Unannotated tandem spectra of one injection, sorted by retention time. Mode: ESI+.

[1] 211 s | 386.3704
M/Z	Relative intensity
189.1003	0.31
260.3211	0.20
322.8590	0.52
325.7919	0.18
327.3982	0.18
328.4036	0.46
341.1756	0.44
344.1895	0.21
368.2379	1.00
369.3080	0.61

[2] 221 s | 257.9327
M/Z	Relative intensity
104.1326	0.19
118.0502	0.19
165.0417	0.16
167.1622	0.18
202.1408	0.17
216.9256	0.37
226.2074	0.19
239.1216	0.37
240.2409	0.55
241.1412	1.00

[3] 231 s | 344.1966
M/Z	Relative intensity
241.1907	0.09
283.1436	0.20
284.0676	0.41
285.2150	1.00
286.2575	0.33
300.1016	0.08
302.2376	0.12
326.0649	0.36
327.1304	0.99
330.2770	0.08

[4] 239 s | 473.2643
M/Z	Relative intensity
371.2538	0.16
375.0681	0.14
377.2266	0.15
413.4348	0.11
415.2655	0.10
417.2875	0.14
429.2235	0.13
437.2816	0.51
454.4293	0.14
455.3607	1.00

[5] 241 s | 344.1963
M/Z	Relative intensity
85.0483	0.17
102.1198	0.05
183.1871	0.13
224.8163	0.04
241.1212	0.15
283.0574	0.12
284.1194	0.05
285.1638	1.00
326.2607	0.08
327.2626	0.27

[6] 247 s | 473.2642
M/Z	Relative intensity
121.0877	0.13
357.3033	0.21
371.3776	0.13
415.2080	0.30
417.3221	0.24
427.2011	0.14
437.2388	0.70
438.2590	0.25
455.3167	1.00
456.2671	0.46

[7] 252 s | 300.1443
M/Z	Relative intensity
141.9855	0.06
163.1441	0.05
201.9285	0.05
254.8899	0.06
258.2303	0.08
264.2353	0.10
272.2869	0.09
282.2966	0.54
283.1942	1.00
283.8540	0.11

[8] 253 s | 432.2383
M/Z	Relative intensity
320.8740	0.07
368.2112	0.02
377.1096	0.04
378.2075	0.11
387.3437	0.02
395.2394	0.04
396.2480	1.00
413.2575	0.04
414.2728	0.64
415.1765	0.36

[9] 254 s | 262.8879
M/Z	Relative intensity
109.0941	0.08
132.0285	0.17
149.1455	0.10
164.9734	0.19
203.1214	0.16
205.0574	0.07
217.1392	0.16
221.0525	0.08
222.0146	0.11
245.1726	1.00

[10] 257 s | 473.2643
M/Z	Relative intensity
95.0855	0.15
221.2443	0.14
306.8525	0.36
357.1471	0.67
371.1643	1.00
377.2702	0.15
394.7691	0.14
417.2216	0.14
437.3411	0.24
455.3533	0.35

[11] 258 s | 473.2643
M/Z	Relative intensity
329.2247	0.10
363.3311	0.12
371.2774	0.19
375.2009	0.08
415.2145	0.12
417.2906	0.26
419.4629	0.10
437.2863	0.38
455.2904	1.00
456.2968	0.14

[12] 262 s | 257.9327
M/Z	Relative intensity
168.0402	0.19
183.0883	0.35
186.0394	0.15
198.0783	0.26
213.1627	0.15
215.1980	0.14
216.8969	0.26
239.1518	0.17
240.1857	0.73
241.0445	1.00

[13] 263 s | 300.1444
M/Z	Relative intensity
117.9946	0.11
185.8439	0.09
216.2315	0.17
238.1582	0.12
242.2869	0.13
250.2037	0.21
254.2531	0.29
265.1712	0.12
282.2692	0.88
283.2339	1.00

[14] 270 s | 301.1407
M/Z	Relative intensity
240.2325	0.19
301.1432	1.00

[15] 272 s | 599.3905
M/Z	Relative intensity
165.9855	0.07
184.0794	0.67
216.0298	0.62
298.0931	1.00
302.1173	0.27
385.2385	0.32
459.1466	0.10
467.2938	0.31
499.1923	0.95
581.0362	0.06

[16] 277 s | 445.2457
M/Z	Relative intensity
333.1558	0.11
382.0138	0.09
385.3253	0.21
399.3868	0.13
409.2891	0.22
426.6940	0.16
427.3294	1.00
428.5121	0.14
429.1853	0.68
436.9252	0.15

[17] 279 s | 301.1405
M/Z	Relative intensity
240.2326	0.19
301.1431	1.00

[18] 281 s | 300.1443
M/Z	Relative intensity
203.0744	0.08
212.0879	0.08
223.0385	0.08
240.1247	0.31
241.1541	0.11
254.2058	0.17
264.2904	0.19
271.7649	0.17
282.2192	1.00
283.3199	1.00

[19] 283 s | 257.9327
M/Z	Relative intensity
97.0164	0.12
154.9661	0.12
182.9788	0.12
187.2101	0.21
212.1615	0.14
216.1122	0.11
216.8618	0.31
226.2528	0.10
240.1747	0.63
241.1879	1.00

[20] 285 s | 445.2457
M/Z	Relative intensity
284.8700	1.00
296.8606	0.22
341.0190	0.31
343.1304	0.47
359.0243	0.19
364.8375	0.38
399.3313	0.21
409.3100	0.20
427.3200	0.61
445.2444	0.86

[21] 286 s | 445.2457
M/Z	Relative intensity
343.1598	0.06
347.0739	0.07
382.2397	0.07
387.2114	0.09
399.2670	0.12
409.2242	0.23
427.2459	1.00
428.3667	0.16
429.1422	0.42
436.7828	0.18

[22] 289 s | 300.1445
M/Z	Relative intensity
89.9583	0.07
167.0264	0.12
200.0642	0.10
240.1525	0.09
257.1521	0.09
264.3210	0.19
268.1902	0.10
282.2453	1.00
283.2424	1.00
300.1414	0.09

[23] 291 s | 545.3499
M/Z	Relative intensity
415.1247	0.10
447.1371	0.10
485.0517	1.00
486.1673	0.12
487.2325	0.08
503.2720	0.14
509.4307	0.16
526.4878	0.06
527.3491	0.53
528.5307	0.10

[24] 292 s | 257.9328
M/Z	Relative intensity
107.0326	0.31
198.2288	0.47
201.2037	0.49
214.1851	0.24
216.1186	0.25
216.9389	0.60
226.2663	0.21
230.2468	0.22
240.2077	0.60
241.1395	1.00

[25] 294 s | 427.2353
M/Z	Relative intensity
111.0441	0.06
129.0547	0.04
226.8859	0.08
262.2121	0.03
306.8520	0.19
309.2283	0.03
328.8341	1.00
346.8470	0.02
409.3101	0.06
409.8069	0.03

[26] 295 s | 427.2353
M/Z	Relative intensity
129.0298	0.13
269.2018	0.77
287.2279	0.27
315.2547	0.13
329.0270	0.18
343.1556	0.15
367.2196	0.13
391.3405	0.46
409.3013	1.00
410.2563	0.36

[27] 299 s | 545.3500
M/Z	Relative intensity
387.3510	0.09
447.0172	0.12
450.2222	0.12
460.1891	0.11
485.1648	1.00
486.1518	0.13
509.3143	0.16
527.1825	0.72
527.8947	0.13
528.5203	0.17

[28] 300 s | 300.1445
M/Z	Relative intensity
90.0916	0.10
126.0639	0.15
151.1865	0.09
170.0266	0.15
253.0437	0.11
254.2336	0.14
256.1847	0.12
265.2052	0.12
282.3490	0.95
283.2020	1.00

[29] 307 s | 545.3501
M/Z	Relative intensity
224.0706	0.08
387.2224	0.09
398.2477	0.15
449.9752	0.12
484.9933	1.00
487.4323	0.13
489.0100	0.12
526.5869	0.11
527.4158	0.28
532.1218	0.09

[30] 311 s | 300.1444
M/Z	Relative intensity
99.0135	0.10
158.0633	0.11
212.0970	0.11
240.2685	0.09
241.2258	0.12
243.9935	0.12
258.0879	0.13
282.1299	0.62
283.2024	1.00
286.2082	0.09

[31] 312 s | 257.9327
M/Z	Relative intensity
169.1022	0.23
183.0566	0.25
198.0861	0.20
214.9230	0.39
216.0106	0.47
216.9296	0.50
229.1892	0.17
239.0976	0.25
240.1492	0.45
241.1323	1.00

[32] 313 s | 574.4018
M/Z	Relative intensity
142.0142	0.35
152.1135	0.38
320.7066	0.31
332.2679	0.32
424.7262	0.27
444.4218	0.30
493.7439	1.00
498.1428	0.33
533.0643	0.76

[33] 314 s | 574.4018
M/Z	Relative intensity
175.0596	0.15
472.2787	0.23
477.1095	0.21
497.3964	0.21
510.9585	0.27
514.1685	0.20
515.0158	0.23
538.3221	0.19
555.9808	1.00
557.1143	0.50

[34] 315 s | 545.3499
M/Z	Relative intensity
222.8685	0.10
332.1863	0.22
357.1564	0.26
433.2657	0.18
446.9936	0.19
485.0752	1.00
486.1317	0.21
509.5569	0.13
527.1501	0.58
528.3074	0.29

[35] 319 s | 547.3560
M/Z	Relative intensity
133.0857	0.16
136.9305	0.08
234.9088	0.20
252.9174	0.11
284.8706	1.00
306.8517	0.66
368.8048	0.09
386.8201	0.32
449.1115	0.11
466.7859	0.13

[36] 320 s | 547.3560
M/Z	Relative intensity
371.2544	0.10
449.1143	0.57
475.8042	0.14
487.1362	0.57
511.1617	0.15
528.7117	0.20
529.4844	0.56
530.3682	1.00
538.5023	0.09
547.3480	0.23

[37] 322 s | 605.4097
M/Z	Relative intensity
306.8369	0.07
419.4174	0.01
485.2568	0.02
507.2576	0.04
521.0879	0.02
545.1817	0.04
546.3658	0.24
547.2756	1.00
587.1422	0.14
588.1630	0.03

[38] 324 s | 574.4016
M/Z	Relative intensity
92.0888	0.33
104.1092	0.34
133.0850	0.51
190.1177	0.36
391.1079	0.35
400.3616	0.33
490.5058	0.38
493.7419	0.70
533.0657	1.00
534.0809	0.32

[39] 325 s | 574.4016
M/Z	Relative intensity
477.0945	0.17
487.3538	0.17
489.3145	0.10
511.2934	0.09
515.2021	0.14
538.5380	0.11
555.5121	0.20
556.4579	0.73
557.4387	1.00
574.3999	0.25

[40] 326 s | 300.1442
M/Z	Relative intensity
163.1240	0.11
174.0339	0.10
193.1020	0.19
212.1965	0.14
264.2318	0.17
265.3058	0.09
272.2126	0.21
282.2561	0.52
283.2989	1.00
284.1568	0.10

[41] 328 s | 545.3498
M/Z	Relative intensity
183.9962	0.36
210.9659	0.27
283.1542	0.39
344.9139	0.29
357.2142	0.89
371.3774	0.48
485.1920	0.70
487.2743	0.39
491.4004	0.27
527.3625	1.00

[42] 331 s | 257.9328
M/Z	Relative intensity
140.0103	0.37
173.0397	0.41
200.1634	0.26
202.0229	0.44
214.9529	0.55
216.1035	0.40
216.8957	0.29
229.1829	0.21
240.1882	0.77
241.1804	1.00

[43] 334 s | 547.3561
M/Z	Relative intensity
284.7209	0.14
305.2108	0.09
449.0109	0.25
487.0897	0.28
489.3064	0.09
511.3466	0.18
528.7303	0.28
529.5298	0.48
530.4182	1.00
538.4033	0.15

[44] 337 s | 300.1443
M/Z	Relative intensity
227.0832	0.11
240.3018	0.14
241.0820	0.12
242.2615	0.22
254.2672	0.14
256.2414	0.22
265.2229	0.44
282.1767	1.00
283.1483	0.45
284.0668	0.11

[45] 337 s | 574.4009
M/Z	Relative intensity
133.0854	0.39
187.0323	0.24
192.9851	0.25
214.0076	0.27
235.0997	0.31
357.1442	0.34
413.7791	0.34
455.1774	0.28
493.7506	0.34
533.0642	1.00

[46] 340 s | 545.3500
M/Z	Relative intensity
244.8503	0.17
327.2018	0.19
357.1045	0.17
457.2373	0.18
469.3084	0.21
485.0537	0.75
486.3096	0.18
509.3089	0.22
526.6649	0.42
527.3280	1.00

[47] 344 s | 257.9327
M/Z	Relative intensity
197.1465	0.42
201.0183	0.25
215.0836	0.22
216.1128	0.30
217.0801	0.32
220.2347	0.29
230.2698	0.22
239.0313	0.54
240.1602	0.86
241.2049	1.00

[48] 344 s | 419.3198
M/Z	Relative intensity
133.0844	0.04
162.1106	0.19
163.1169	0.45
190.0833	0.05
191.0897	0.88
192.0959	1.00
209.1224	0.66
373.3145	0.09
401.3236	0.05
419.3166	0.09

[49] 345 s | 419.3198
M/Z	Relative intensity
191.1126	0.15
192.0823	0.12
209.0365	1.00
275.0125	0.08
358.9358	0.06
372.3246	0.08
373.3116	0.14
383.2253	0.11
400.2719	0.16
401.2270	0.56

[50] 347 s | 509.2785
M/Z	Relative intensity
283.1617	0.22
339.1176	0.32
411.1419	0.14
449.1031	0.47
450.1019	0.22
453.1143	1.00
454.2677	0.15
491.1194	0.92
492.2199	0.13
509.2828	0.65

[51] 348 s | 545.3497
M/Z	Relative intensity
162.9289	0.08
328.3130	0.08
457.0451	0.09
459.8929	0.12
471.4343	0.09
485.0853	1.00
489.1232	0.10
503.0264	0.11
507.3525	0.12
527.2172	0.52

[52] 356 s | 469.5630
M/Z	Relative intensity
184.0091	1.00
185.0358	0.35
385.1425	0.04
409.1618	0.09
410.1327	0.05
411.1815	0.05
424.3159	0.09
433.2946	0.11
451.2621	0.92
452.3475	0.14

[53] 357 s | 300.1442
M/Z	Relative intensity
149.0204	0.18
165.1194	0.09
216.1675	0.10
254.1513	0.23
257.2287	0.18
259.0956	0.11
264.1404	0.23
271.8145	0.16
282.2946	0.93
283.2093	1.00

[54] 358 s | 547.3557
M/Z	Relative intensity
417.2749	0.05
448.9894	0.16
487.2287	0.78
488.1538	0.15
511.0662	0.10
528.4705	0.26
529.4200	0.86
530.2889	1.00
538.1364	0.35
538.8312	0.07

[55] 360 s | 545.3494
M/Z	Relative intensity
183.9076	0.10
255.1948	0.09
458.4376	0.15
481.9524	0.11
485.1671	0.23
486.0098	0.14
526.6166	0.38
527.4468	1.00
528.3621	0.29
529.0264	0.09

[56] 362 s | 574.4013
M/Z	Relative intensity
344.0734	0.30
417.1625	0.29
487.2715	0.84
488.2362	0.29
497.7621	0.47
505.8264	0.37
529.4216	0.36
555.5009	1.00
556.4499	0.94
557.3864	0.37

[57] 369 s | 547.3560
M/Z	Relative intensity
284.7433	0.09
448.9566	0.11
487.1542	0.25
488.2077	0.07
511.4008	0.12
528.5764	0.14
529.4005	0.55
530.3504	1.00
538.2176	0.15
538.8690	0.07

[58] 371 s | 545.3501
M/Z	Relative intensity
373.1769	0.12
460.2004	0.09
484.1012	0.22
485.1064	1.00
486.1620	0.13
487.2384	0.11
509.2440	0.11
526.4578	0.31
527.3809	0.69
528.2993	0.17

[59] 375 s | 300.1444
M/Z	Relative intensity
123.1075	0.34
125.1388	0.12
212.0486	0.16
239.9908	0.12
241.2903	0.21
244.2924	0.14
247.0933	0.12
254.2439	0.39
283.3435	1.00
284.2164	0.52

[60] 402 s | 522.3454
M/Z	Relative intensity
183.9843	0.67
185.0064	0.31
185.9873	0.21
457.3617	0.14
458.3499	0.11
467.3132	0.10
485.3272	0.19
486.3436	0.21
503.3361	0.24
504.2925	1.00

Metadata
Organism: Homo sapiens
MS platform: LTQ Velos ETD
Clinical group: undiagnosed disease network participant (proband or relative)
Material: blood plasma
Method: LC-MS/MS lipidomics positive mode
Data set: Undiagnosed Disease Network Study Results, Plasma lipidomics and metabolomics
